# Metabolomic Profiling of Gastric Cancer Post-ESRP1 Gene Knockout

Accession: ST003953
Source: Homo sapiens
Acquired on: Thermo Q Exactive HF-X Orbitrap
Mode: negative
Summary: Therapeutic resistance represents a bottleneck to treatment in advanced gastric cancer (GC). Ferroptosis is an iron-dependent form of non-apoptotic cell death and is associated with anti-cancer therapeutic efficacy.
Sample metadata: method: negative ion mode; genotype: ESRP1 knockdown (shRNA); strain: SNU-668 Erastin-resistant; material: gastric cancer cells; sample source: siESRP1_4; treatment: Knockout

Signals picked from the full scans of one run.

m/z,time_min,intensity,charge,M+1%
179.841,4.47,8.3e5,-,-
130.983,4.48,1.7e6,-,-
80.974,4.49,3.3e6,-,-
372.214,4.49,8.8e5,1,23
102.956,4.50,2.4e6,-,-
197.097,4.50,6.0e5,-,-
110.925,4.51,2.3e6,-,-
111.019,4.51,1.5e6,-,-
89.008,4.51,3.0e5,-,-
275.104,4.52,5.1e5,-,-
201.113,4.52,4.4e5,-,-
197.857,4.52,3.2e5,-,-
102.956,4.53,2.2e6,-,-
227.038,4.53,5.9e5,-,-
80.974,4.54,3.4e6,-,-
117.928,4.54,4.7e5,-,-
110.925,4.55,2.4e6,-,-
80.974,4.56,3.7e6,-,-
257.819,4.56,2.7e6,-,-
120.954,4.56,1.6e6,-,-
162.841,4.56,5.6e5,-,-
300.193,4.57,3.8e5,-,-
112.985,4.57,3.4e6,-,-
102.956,4.57,2.3e6,-,-
186.113,4.57,1.5e6,1,9
164.839,4.58,4.5e5,-,-
116.928,4.60,3.3e6,-,-
102.956,4.60,2.5e6,-,-
112.985,4.61,3.6e6,-,-
89.039,4.61,3.5e5,-,-
287.143,4.62,6.4e5,1,17
110.925,4.62,2.6e6,-,-
89.009,4.62,3.0e5,-,-
96.959,4.63,1.3e6,-,-
209.045,4.63,4.0e5,-,-
102.956,4.63,2.5e6,-,-
451.328,4.63,8.0e5,1,27
358.198,4.63,5.9e5,-,-
277.156,4.63,5.8e5,-,-
514.324,4.64,3.4e6,1,28
